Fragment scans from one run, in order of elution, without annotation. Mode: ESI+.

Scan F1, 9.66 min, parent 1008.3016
<pre>
59.0628 [112]
923.6960 [90]
948.6563 [17]
948.7463 [17]
1008.3052 [999]
</pre>

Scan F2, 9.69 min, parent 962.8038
<pre>
88.1137 [65]
503.1041 [5]
573.4833 [7]
575.4962 [6]
599.4959 [7]
601.5214 [34]
602.5240 [8]
603.5224 [7]
617.5136 [17]
621.4890 [6]
627.5313 [6]
647.4879 [7]
647.5131 [6]
649.5220 [18]
651.5206 [9]
663.5162 [6]
909.7968 [8]
927.7313 [12]
927.8061 [16]
945.7488 [34]
962.7972 [999]
</pre>

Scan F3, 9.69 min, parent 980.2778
<pre>
147.0649 [8]
207.0317 [13]
221.0836 [38]
266.9979 [7]
281.0506 [90]
295.1025 [15]
326.9650 [5]
341.0160 [52]
355.0692 [92]
369.1227 [10]
400.9844 [5]
415.0341 [28]
429.0876 [134]
503.1057 [110]
963.2499 [21]
963.7264 [21]
977.1398 [7]
980.2755 [999]
</pre>

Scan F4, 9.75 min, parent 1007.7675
<pre>
59.0621 [19]
581.5472 [18]
597.4901 [8]
623.4968 [9]
647.5010 [58]
659.4726 [7]
661.4971 [13]
661.5129 [15]
674.5170 [17]
685.4626 [8]
686.5300 [13]
695.4940 [16]
873.6854 [13]
908.5382 [20]
921.6866 [12]
922.6518 [25]
922.6871 [100]
922.7247 [46]
925.6949 [48]
925.7337 [17]
947.6498 [22]
947.6995 [103]
947.7305 [56]
949.7160 [169]
963.5768 [11]
992.7080 [8]
992.7610 [16]
1007.7802 [999]
</pre>

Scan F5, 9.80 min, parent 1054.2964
<pre>
147.0655 [13]
207.0329 [22]
221.0850 [75]
266.9997 [17]
281.0517 [120]
295.1039 [32]
326.9667 [8]
341.0190 [58]
355.0700 [227]
369.1224 [23]
400.9859 [11]
415.0367 [39]
429.0891 [160]
489.0563 [9]
503.1076 [140]
577.1255 [45]
799.1828 [7]
1021.2385 [9]
1037.2712 [60]
1050.9203 [13]
1054.2948 [999]
</pre>

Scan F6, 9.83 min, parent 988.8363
<pre>
88.1130 [124]
347.2072 [8]
356.9704 [5]
408.2708 [5]
625.4971 [5]
677.5565 [13]
833.5287 [6]
907.5291 [25]
971.6089 [8]
971.7754 [21]
988.8255 [999]
</pre>

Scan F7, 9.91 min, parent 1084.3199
<pre>
429.0976 [10]
923.7061 [7]
926.7351 [24]
949.7320 [7]
999.7437 [344]
1084.3258 [999]
</pre>

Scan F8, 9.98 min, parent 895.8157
<pre>
201.1641 [48]
267.2113 [56]
268.2144 [32]
285.2219 [79]
286.2253 [47]
311.2419 [44]
313.2739 [87]
314.2772 [44]
337.2731 [67]
338.2778 [38]
549.4879 [332]
550.4904 [496]
573.4871 [35]
574.4904 [60]
575.5018 [678]
576.5056 [999]
595.4702 [28]
596.4747 [62]
597.4866 [126]
598.4906 [258]
621.4872 [205]
622.4907 [452]
623.5014 [58]
624.5054 [136]
650.5203 [45]
860.7183 [46]
878.7302 [530]
892.8929 [53]
</pre>

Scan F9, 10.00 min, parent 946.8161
<pre>
263.2368 [25]
293.2268 [33]
311.2378 [62]
313.2519 [61]
337.2739 [68]
339.2892 [61]
573.4855 [111]
597.4865 [28]
599.5025 [548]
600.5046 [94]
601.5179 [999]
603.5266 [23]
623.5016 [57]
624.5021 [83]
625.5150 [168]
627.5325 [78]
647.5034 [334]
649.5180 [758]
651.5346 [144]
673.5175 [35]
675.5316 [54]
911.7476 [52]
929.7546 [660]
943.7463 [42]
</pre>

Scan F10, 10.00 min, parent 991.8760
<pre>
88.0771 [35]
88.1131 [999]
89.1157 [90]
599.4989 [40]
601.5116 [49]
602.5271 [36]
647.5138 [46]
925.7187 [84]
926.7438 [45]
988.6724 [47]
</pre>

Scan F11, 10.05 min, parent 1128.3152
<pre>
147.0651 [23]
207.0315 [38]
221.0836 [104]
266.9982 [24]
281.0501 [130]
295.1024 [67]
326.9651 [11]
341.0167 [87]
355.0684 [234]
369.1217 [51]
400.9840 [18]
415.0359 [51]
429.0866 [262]
443.1411 [5]
475.0020 [7]
489.0539 [20]
503.1057 [151]
563.0711 [7]
577.1256 [58]
651.1440 [32]
799.1777 [6]
873.1984 [13]
1095.2543 [20]
1111.2867 [146]
1124.7095 [25]
1128.3115 [999]
</pre>

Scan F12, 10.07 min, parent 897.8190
<pre>
287.2368 [36]
313.2718 [58]
337.2737 [40]
339.2886 [46]
549.4872 [118]
550.4893 [171]
573.4853 [41]
574.4922 [63]
575.5031 [323]
576.5060 [557]
577.5161 [139]
578.5209 [258]
597.4863 [249]
598.4910 [505]
599.5022 [382]
600.5053 [757]
601.5172 [246]
602.5212 [478]
603.5356 [38]
604.5361 [87]
623.5025 [205]
624.5054 [478]
625.5167 [91]
626.5182 [214]
652.5362 [36]
862.7339 [106]
880.7448 [999]
894.9083 [53]
</pre>

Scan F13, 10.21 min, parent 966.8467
<pre>
88.1126 [121]
621.5434 [9]
623.4952 [6]
625.5065 [5]
949.7523 [6]
949.7833 [29]
963.7924 [6]
966.8388 [999]
</pre>

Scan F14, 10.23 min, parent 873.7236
<pre>
243.2100 [23]
261.2212 [50]
262.2252 [24]
263.2376 [35]
313.2738 [40]
314.2758 [23]
339.2886 [26]
550.4890 [20]
552.5052 [23]
573.4874 [238]
574.4901 [443]
575.5013 [582]
576.5046 [999]
577.5170 [288]
578.5209 [527]
599.5011 [476]
600.5051 [983]
601.5170 [84]
602.5197 [202]
604.5359 [28]
838.7325 [103]
856.7437 [650]
870.9794 [39]
</pre>

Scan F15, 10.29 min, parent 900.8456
<pre>
263.2352 [23]
339.2881 [29]
575.5009 [55]
576.5046 [59]
577.5126 [112]
578.5201 [129]
579.5234 [118]
599.4987 [92]
600.5042 [88]
601.5154 [999]
602.5202 [88]
603.5304 [618]
604.5361 [45]
605.5389 [57]
625.5151 [22]
626.5203 [87]
627.5261 [158]
629.5419 [28]
865.7554 [48]
883.7667 [356]
897.9194 [23]
</pre>

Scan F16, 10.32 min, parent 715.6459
<pre>
147.1169 [24]
161.1330 [29]
243.2098 [25]
369.3516 [677]
370.3548 [999]
698.5939 [34]
</pre>

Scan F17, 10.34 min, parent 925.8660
<pre>
201.1635 [28]
265.2526 [34]
287.2369 [30]
295.2424 [44]
296.2454 [27]
313.2575 [149]
314.2589 [86]
339.2890 [92]
340.2929 [57]
369.2770 [27]
575.5018 [68]
576.5059 [108]
577.5186 [553]
578.5216 [801]
601.5167 [53]
602.5244 [96]
603.5348 [250]
604.5382 [426]
624.5074 [37]
625.5182 [404]
626.5217 [770]
627.5343 [46]
628.5374 [100]
651.5339 [369]
652.5373 [790]
890.7682 [83]
908.7766 [999]
922.8444 [60]
</pre>

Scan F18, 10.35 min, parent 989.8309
<pre>
59.0618 [22]
102.1297 [33]
129.0686 [9]
132.1375 [51]
369.3518 [31]
370.3425 [16]
370.3665 [24]
575.4832 [33]
577.5146 [26]
629.5365 [27]
629.5624 [34]
644.5807 [21]
855.7468 [32]
888.7511 [16]
904.7468 [37]
904.7783 [16]
907.7015 [57]
908.5342 [25]
929.7143 [462]
929.7869 [25]
930.7263 [75]
972.8006 [34]
986.6370 [34]
989.8289 [999]
</pre>

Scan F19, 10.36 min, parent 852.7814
<pre>
263.2406 [7]
550.4720 [6]
550.5005 [17]
551.4989 [51]
552.4562 [5]
552.5009 [79]
553.5075 [93]
554.5106 [57]
555.5193 [54]
575.5048 [21]
576.5090 [49]
577.5074 [146]
578.5156 [250]
579.5182 [204]
580.5250 [53]
581.5331 [40]
607.5577 [7]
694.5710 [13]
835.7417 [10]
835.7781 [7]
852.7843 [999]
</pre>

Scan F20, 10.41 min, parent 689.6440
<pre>
147.1166 [32]
161.1331 [30]
368.3404 [26]
369.3520 [770]
370.3560 [999]
672.5776 [27]
</pre>

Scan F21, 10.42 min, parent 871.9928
<pre>
184.0727 [369]
572.4695 [81]
574.4958 [734]
575.5112 [653]
597.4750 [333]
598.4894 [999]
600.5079 [417]
601.5104 [584]
602.5104 [84]
784.5663 [858]
784.6075 [381]
854.7031 [299]
854.7518 [149]
</pre>

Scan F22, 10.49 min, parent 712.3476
<pre>
369.3535 [575]
467.4096 [970]
495.4366 [999]
695.4456 [197]
</pre>

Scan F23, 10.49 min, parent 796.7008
<pre>
55.0574 [7]
83.0866 [9]
100.1126 [139]
132.1342 [10]
184.0728 [90]
327.2253 [16]
367.1940 [183]
368.1984 [170]
369.3617 [9]
370.3552 [21]
523.4732 [204]
523.5086 [15]
551.4953 [42]
551.5284 [21]
695.5503 [12]
695.5762 [116]
719.5493 [24]
745.5097 [33]
796.7001 [999]
</pre>

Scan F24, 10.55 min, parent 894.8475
<pre>
88.1133 [148]
549.5316 [10]
575.4963 [19]
577.3951 [8]
578.5098 [13]
578.5346 [46]
605.5524 [13]
807.5898 [10]
829.6403 [36]
859.7298 [62]
891.8952 [21]
894.8425 [999]
</pre>

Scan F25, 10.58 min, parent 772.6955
<pre>
83.0897 [21]
100.1130 [397]
161.1438 [20]
184.0708 [131]
257.2323 [25]
259.2401 [19]
287.2800 [20]
343.1962 [502]
343.2254 [14]
344.1978 [216]
369.3533 [88]
370.3549 [90]
772.7003 [999]
</pre>

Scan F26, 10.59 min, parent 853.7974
<pre>
523.4718 [7]
550.4829 [13]
551.5035 [55]
552.5069 [125]
553.5115 [138]
554.5117 [97]
577.5233 [35]
578.5208 [159]
579.5236 [322]
580.5284 [317]
581.5436 [10]
582.5477 [12]
607.5446 [13]
695.5803 [13]
836.7587 [18]
853.7936 [999]
</pre>

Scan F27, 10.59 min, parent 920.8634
<pre>
88.1129 [119]
575.4836 [6]
575.5071 [33]
577.5167 [23]
578.5118 [13]
601.5046 [10]
603.5187 [11]
604.5364 [13]
860.7896 [9]
902.8832 [7]
920.8574 [999]
</pre>

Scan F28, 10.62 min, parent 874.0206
<pre>
184.0717 [101]
263.2327 [64]
313.2697 [108]
573.4927 [49]
574.4649 [81]
574.5190 [81]
575.5023 [367]
575.5227 [216]
576.4919 [285]
576.5119 [350]
578.5129 [220]
591.4952 [49]
591.5244 [115]
599.4914 [128]
599.5161 [91]
600.5031 [688]
601.5117 [83]
601.5385 [33]
602.5200 [186]
758.5801 [93]
786.5930 [999]
838.7343 [59]
856.7590 [414]
856.7820 [69]
</pre>

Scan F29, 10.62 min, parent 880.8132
<pre>
241.2399 [5]
265.2514 [9]
267.2682 [5]
551.4966 [14]
552.5010 [8]
576.5108 [9]
577.5131 [50]
578.5198 [132]
579.5195 [209]
580.5326 [179]
581.5380 [160]
582.5403 [31]
583.5546 [28]
584.2114 [5]
604.5373 [28]
605.5455 [85]
606.5465 [164]
607.5515 [149]
608.5556 [9]
609.5691 [6]
863.7874 [17]
878.0029 [10]
880.8140 [999]
</pre>

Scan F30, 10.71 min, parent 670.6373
<pre>
135.1131 [20]
148.1195 [21]
149.1266 [27]
151.1430 [24]
161.1288 [23]
176.1523 [23]
230.1937 [23]
234.2321 [24]
244.2088 [38]
259.2345 [41]
369.3494 [273]
370.3566 [517]
371.3587 [999]
372.3605 [768]
373.3653 [264]
653.6032 [45]
670.6321 [621]
</pre>

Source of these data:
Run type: pooled QC
Study: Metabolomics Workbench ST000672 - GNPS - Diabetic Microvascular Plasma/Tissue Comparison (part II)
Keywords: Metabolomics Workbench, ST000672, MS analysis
